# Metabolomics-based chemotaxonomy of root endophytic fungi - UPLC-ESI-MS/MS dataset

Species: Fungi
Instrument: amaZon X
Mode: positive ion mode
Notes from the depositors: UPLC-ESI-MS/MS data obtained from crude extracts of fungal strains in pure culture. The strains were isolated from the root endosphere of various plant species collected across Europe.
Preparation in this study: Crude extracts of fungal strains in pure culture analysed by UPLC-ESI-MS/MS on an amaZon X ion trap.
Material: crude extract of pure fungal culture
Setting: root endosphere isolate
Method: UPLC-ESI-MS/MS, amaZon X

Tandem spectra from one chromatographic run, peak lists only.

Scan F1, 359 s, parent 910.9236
mz,intensity
892.5132,26
892.2458,8
891.4198,11
882.4110,8
879.4304,11
878.5242,29
862.3466,13
852.5101,16
851.5042,36
850.4739,56
803.1779,9
766.4831,36
765.4279,87
764.5999,13
764.4115,100
763.3188,18
750.4398,9
749.5593,10
749.3225,48
748.5266,69
707.6468,13
510.1796,8
478.0844,7
399.1162,20
398.0928,10
388.8031,9
380.0605,15
361.9592,8

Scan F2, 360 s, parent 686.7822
mz,intensity
667.2388,3
657.6470,1
641.2409,1
625.1635,5
599.1090,3
589.3709,1
588.3480,5
587.9032,1
587.2492,38
586.2916,100
551.1779,1
541.2095,2
540.2523,2
539.9280,2
440.1152,2
425.2092,1
381.2246,4
381.0819,8
380.1208,17
368.0239,2
367.1469,2
339.0132,2
287.8998,1

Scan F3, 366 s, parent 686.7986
mz,intensity
669.1153,6
667.4781,7
663.1786,13
655.2103,5
653.2757,7
645.9626,8
627.0840,6
626.3295,10
612.2412,4
603.2432,4
602.1156,6
588.2388,13
587.4073,4
587.2588,8
586.3507,100
570.9595,12
542.0903,4
528.9274,2
526.1153,8
525.0227,8
505.1139,3
486.8962,4
398.0214,3
381.0963,32
380.1382,17
366.1481,8
350.0535,6
265.9283,7

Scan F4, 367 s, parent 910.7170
mz,intensity
894.4465,38
893.6515,17
893.3856,75
892.2614,14
892.1536,43
882.4542,15
866.3389,16
850.4257,17
848.0192,19
845.4280,13
766.5284,29
765.3839,100
764.4586,99
751.2717,15
749.3921,43
748.4082,40
708.3655,15
706.2559,36
685.1167,23
683.5522,20
666.7650,13
642.1500,15
602.1500,13
575.2070,16
493.0217,18
491.0218,23
398.1130,43
396.0179,24

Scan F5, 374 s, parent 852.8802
mz,intensity
834.9653,4
834.3176,2
833.3253,3
820.0850,3
804.4288,3
788.3682,3
778.0843,4
730.0955,3
709.3995,6
708.7086,4
708.3354,13
707.7262,3
707.3401,57
706.3903,100
686.0221,2
676.3349,4
674.1747,2
673.9279,2
665.1795,3
627.1780,2
625.1717,5
619.8119,2
486.2094,2
433.1144,4
421.0152,4
399.1509,7
398.2008,36
366.0532,2

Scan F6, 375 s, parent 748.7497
mz,intensity
731.3074,13
690.5220,19
688.3303,100
684.2430,21
649.1332,23
627.9901,14
623.3345,33
606.1155,28
605.3343,36
604.3076,14
604.1184,52
603.3188,50
602.3027,93
591.2417,22
576.2719,17
571.4900,13
521.8342,24
519.0222,28
504.7719,35
499.9285,20
492.2096,29
470.8340,15
466.8657,13
423.0918,36
416.9595,38
413.1779,16
297.8103,20
256.8026,13

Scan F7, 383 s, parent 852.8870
mz,intensity
835.3271,2
835.0659,5
833.3193,3
814.2408,4
801.3658,2
799.3342,4
780.4406,3
768.0222,4
754.3663,4
728.0872,4
727.3348,6
708.4909,9
708.2726,7
707.7500,2
707.3726,71
706.4142,100
701.3671,4
689.2764,3
640.2714,4
561.1777,3
551.0527,2
529.9289,3
493.9902,2
441.0526,2
398.1703,36
396.8660,2
378.0532,3
269.8343,4

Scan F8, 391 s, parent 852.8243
mz,intensity
836.5549,3
835.4700,5
833.8352,2
833.2265,11
816.9600,4
815.3345,2
805.5220,3
790.4641,2
788.3972,2
775.3137,2
743.4908,2
733.9903,2
708.5523,5
708.4468,20
707.4267,54
706.5137,16
706.3076,100
670.1773,2
589.0529,3
586.2723,3
562.3344,4
561.3263,2
524.8658,4
400.2094,2
399.1450,3
398.1107,25
380.0917,5
376.8344,5

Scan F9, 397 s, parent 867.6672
mz,intensity
851.4013,16
850.4335,22
850.1821,20
849.4501,100
848.2872,5
832.4005,5
831.3922,5
831.1815,7
800.0844,5
751.1779,5
723.3969,5
721.1536,7
706.3005,5
660.1154,4
506.8349,5
481.0532,6
424.9906,4
413.2047,7
410.0569,5
396.0614,12
395.0688,35
377.0577,9
359.1337,12
335.2092,5
279.0391,5
271.0596,5
253.1722,5
236.9281,6

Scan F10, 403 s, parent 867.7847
mz,intensity
850.4477,88
849.4395,100
848.6701,21
833.3087,18
830.0220,13
812.3969,17
726.2720,29
725.7426,14
722.3209,40
716.5590,14
707.2720,15
703.5848,18
687.8935,14
644.0953,12
624.1384,16
576.1804,22
575.2717,17
561.1155,12
523.0873,15
476.9280,33
465.1783,42
429.7721,17
413.0959,40
400.8664,18
395.0962,34
377.0858,13
369.0220,13
292.8969,14

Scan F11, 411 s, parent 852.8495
mz,intensity
836.3963,7
835.2989,9
833.0533,12
824.7886,11
816.3030,14
809.3032,8
798.5532,12
793.3964,11
773.2718,9
772.1473,7
744.0860,8
725.3517,14
709.3027,7
708.3772,31
707.8786,13
707.4202,75
706.3304,100
692.1158,22
689.2090,7
685.1484,9
613.0220,17
586.4185,29
562.5377,7
501.0531,8
406.9595,7
399.1350,47
398.1297,25
375.0536,9

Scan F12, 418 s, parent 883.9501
mz,intensity
865.3911,9
857.6042,9
847.2694,2
843.5687,4
824.4821,4
795.4059,2
738.3750,5
737.2816,20
719.3807,5
675.1495,3
593.3066,3
592.2711,5
591.2208,42
575.1743,2
558.3810,2
539.1976,3
527.1179,4
430.1397,33
429.0934,100
412.0281,5
411.0631,19
393.0507,8
383.0354,3
381.0908,5
363.0909,3
313.0445,3
292.8916,6
285.1674,3

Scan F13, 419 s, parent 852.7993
mz,intensity
836.3698,10
835.6808,8
833.9594,13
808.3048,18
807.9604,7
789.3967,8
784.5220,6
779.2717,5
761.9591,9
749.3674,7
709.4598,12
708.4526,10
708.2790,13
707.3989,100
706.4407,70
702.2404,14
683.4593,5
662.3381,11
616.1896,7
560.2596,13
527.1464,6
521.0713,9
414.1155,11
399.1726,14
398.2292,26
380.2105,12
333.0219,11
269.8651,6

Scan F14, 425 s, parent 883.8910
mz,intensity
865.4000,4
864.4859,3
864.1135,2
738.2980,3
737.2841,12
720.3027,2
592.2628,9
591.2582,31
557.3358,2
557.1494,3
539.1450,2
495.1044,2
431.0845,5
430.1904,4
430.0412,19
429.0835,100
412.1786,4
411.0608,14
394.0517,3
392.9844,4
383.1262,3
381.0546,4
375.1071,2
330.9809,2
313.0515,2
308.9040,2
292.8615,3
269.0905,3

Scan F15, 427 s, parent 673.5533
mz,intensity
655.2776,28
654.3344,7
637.1420,2
636.3331,2
629.1950,14
627.2408,13
613.2094,8
598.3029,8
597.0833,3
565.1475,10
539.6733,2
525.0137,22
512.0219,11
511.1078,40
510.3034,18
505.1476,4
493.9906,5
469.2092,5
468.1877,15
467.1370,100
466.0220,6
434.0540,3
386.1870,2
368.8968,5
349.9595,4
343.9903,5
309.0221,8
209.0519,3

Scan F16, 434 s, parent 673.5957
mz,intensity
657.3657,94
654.2097,31
639.2097,77
637.3960,17
625.3975,19
612.1779,52
610.1473,23
600.3062,14
598.9888,13
596.1140,23
571.2360,11
558.1780,40
552.2405,10
536.0526,37
512.1155,53
467.3448,28
467.1956,38
467.0406,100
439.0170,12
378.8954,24
377.8966,27
367.8368,39
360.9601,50
348.9590,44
348.6514,17
341.9271,18
312.0526,27
299.8654,25

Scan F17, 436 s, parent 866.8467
mz,intensity
850.4002,8
849.2546,12
848.3434,7
829.0917,8
778.3183,8
775.3582,20
728.3655,6
721.3206,30
720.3334,100
719.2109,9
601.3051,6
574.2589,7
565.8347,6
553.0229,7
537.0684,6
523.0538,17
488.8339,6
485.0226,8
429.0085,13
414.0842,7
413.2136,17
413.0468,37
412.1093,83
395.1466,14
394.0379,28
352.3974,9
350.8039,27
279.9282,6

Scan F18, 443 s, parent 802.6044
mz,intensity
785.2897,12
784.2233,40
768.2428,8
767.5872,9
767.1993,17
766.2844,100
754.9592,8
749.2961,20
748.9613,10
748.2264,90
731.2742,30
730.2385,26
730.0210,8
728.9904,8
721.1171,13
706.0469,8
672.2410,7
623.3170,10
621.1456,22
620.1526,18
543.1794,9
542.1471,8
515.9216,7
482.8656,13
472.3344,7
427.0532,10
344.7818,9
337.1162,7

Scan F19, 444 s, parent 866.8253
mz,intensity
850.4183,76
849.4849,100
824.4006,24
801.4587,20
789.4523,30
785.3414,20
785.1172,24
770.3040,25
721.3914,32
721.1153,27
720.3430,68
707.0881,27
694.0846,29
659.3968,28
612.0532,20
576.7405,21
494.2408,33
484.1780,23
426.8409,29
420.1155,22
413.0195,42
412.2848,24
412.0861,24
395.1621,50
377.0644,55
359.8988,40
343.0219,20
270.0529,21

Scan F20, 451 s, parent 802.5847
mz,intensity
767.0847,36
766.1441,55
757.2414,45
755.1160,41
745.2726,46
683.4274,30
674.3969,73
641.1776,30
634.2095,100
624.1492,42
623.1944,37
606.9276,28
520.8347,98
516.9909,23
510.0540,46
507.0530,25
462.0846,23
460.1196,93
449.1462,30
427.8372,52
414.8659,37
360.2098,44
357.9904,32
342.9928,32
338.1539,21
337.8651,29
260.0527,26
253.0845,34

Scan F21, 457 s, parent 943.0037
mz,intensity
925.4741,5
924.6113,3
924.0938,2
916.2407,5
907.2728,3
883.4285,2
879.2085,2
862.1553,3
857.1474,2
853.4769,4
840.3033,3
797.1472,3
785.1185,2
738.3652,2
730.3654,2
729.1778,2
633.1167,2
617.3370,2
617.1870,4
542.4296,4
526.0536,2
484.9604,7
484.0111,21
483.0218,100
482.0530,3
481.0349,11
425.2405,4
312.1785,3

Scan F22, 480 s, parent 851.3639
mz,intensity
849.4276,3
837.5218,6
834.3974,4
833.8961,2
831.3230,3
822.4031,3
822.0848,4
821.4365,3
762.0847,4
731.2377,3
730.2723,4
729.3354,3
716.3130,3
707.3420,18
706.4543,28
705.3030,6
703.6486,4
671.3051,6
640.3674,4
569.2100,6
553.1472,3
537.9146,2
462.1468,3
438.0719,27
436.9742,100
398.1144,9
380.1786,4
261.7719,5

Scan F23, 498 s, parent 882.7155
mz,intensity
865.4263,7
864.4022,9
854.4230,5
838.4401,3
785.2869,10
784.3277,48
783.3615,100
767.2930,2
766.2656,5
765.2551,7
739.3186,3
738.3564,14
737.3592,26
686.2746,4
685.2037,5
684.2360,14
667.1672,3
666.1971,4
665.3062,3
639.3287,4
638.2490,10
583.2639,4
582.1892,14
483.9524,3
483.0355,4
469.9897,3
442.0041,3
435.0320,5

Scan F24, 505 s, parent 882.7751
mz,intensity
872.7443,14
865.0845,29
864.4056,18
863.4851,29
857.5967,24
838.4052,25
823.4160,20
819.1180,17
801.2405,23
791.8346,15
784.3875,38
783.4496,87
782.4575,18
776.3311,24
769.6166,18
766.2101,14
765.2779,14
760.2093,20
738.2903,32
737.4000,80
711.1656,44
685.1774,22
646.0847,21
547.2365,15
540.1002,15
539.0269,100
394.7850,26
366.9825,20

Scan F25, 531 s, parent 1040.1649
mz,intensity
1022.9908,4
1010.3331,2
1008.4911,2
995.4605,5
975.9659,2
972.3347,2
903.3658,4
902.4019,3
875.3456,4
860.1469,2
855.4594,3
704.5026,3
703.2376,11
689.1896,2
644.2145,5
605.1555,3
544.0842,3
535.1683,2
534.1973,4
522.2472,3
521.2650,12
521.0819,24
520.1749,100
519.6179,2
504.2153,2
503.3046,2
503.0797,11
502.1725,40

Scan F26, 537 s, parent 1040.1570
mz,intensity
1022.5184,1
1021.5024,2
981.5679,1
980.5736,1
625.3251,1
624.3303,7
623.2800,21
621.9381,1
536.2639,2
535.2006,3
534.2055,8
522.1801,2
521.1606,25
520.1810,100
504.2158,3
503.1700,10
502.1883,43
443.1051,2
392.9705,1

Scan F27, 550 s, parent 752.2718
mz,intensity
736.1791,14
735.3172,13
734.3343,23
733.3335,21
732.0534,11
726.1857,11
720.2417,12
717.4286,9
716.1487,10
715.1166,37
672.1121,14
671.2720,15
665.2404,10
649.8999,14
620.1467,13
607.0536,10
600.2439,10
456.9756,100
453.3342,22
439.0355,30
437.7092,8
414.1169,21
412.8656,14
365.7718,15
340.8973,18
318.0864,42
299.7405,32
271.9906,19

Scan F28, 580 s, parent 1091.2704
mz,intensity
1074.2092,5
1009.6318,4
947.5774,4
946.7001,21
945.7452,69
944.6763,62
836.3958,12
835.4968,53
834.5010,45
815.0847,4
750.5291,6
749.4205,35
748.4520,31
737.2684,6
736.3610,20
735.3873,88
734.4190,100
707.4368,14
706.3451,22
689.5753,5
688.4135,4
588.1224,4
560.2368,8
451.9908,4
399.1219,8
398.1550,17
396.1859,8
380.2389,12

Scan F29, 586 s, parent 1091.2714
mz,intensity
1075.2095,7
1074.3660,6
1073.3921,8
1072.6187,8
1071.4482,8
1055.4365,7
1009.9603,6
991.6782,7
965.0538,7
947.6943,14
946.7299,22
945.7108,100
944.6784,42
847.3981,8
835.4978,40
834.3461,12
777.3342,10
750.2722,7
749.3334,9
748.3976,10
735.4223,8
735.2184,8
734.5200,10
734.3655,12
672.3770,7
560.4613,6
398.0775,8
382.1176,7

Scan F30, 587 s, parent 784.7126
mz,intensity
768.4939,61
767.7413,86
767.2578,60
766.5412,71
765.7280,45
765.3933,95
750.1160,50
723.6854,72
723.3425,72
681.4285,26
680.6221,32
668.0576,69
667.3347,47
649.4600,79
623.2640,100
602.3832,37
597.2089,44
585.4907,56
554.9287,79
530.1466,42
511.1153,59
488.0213,28
450.2715,36
427.0539,86
396.1469,77
393.0843,25
349.0839,24
304.8969,64
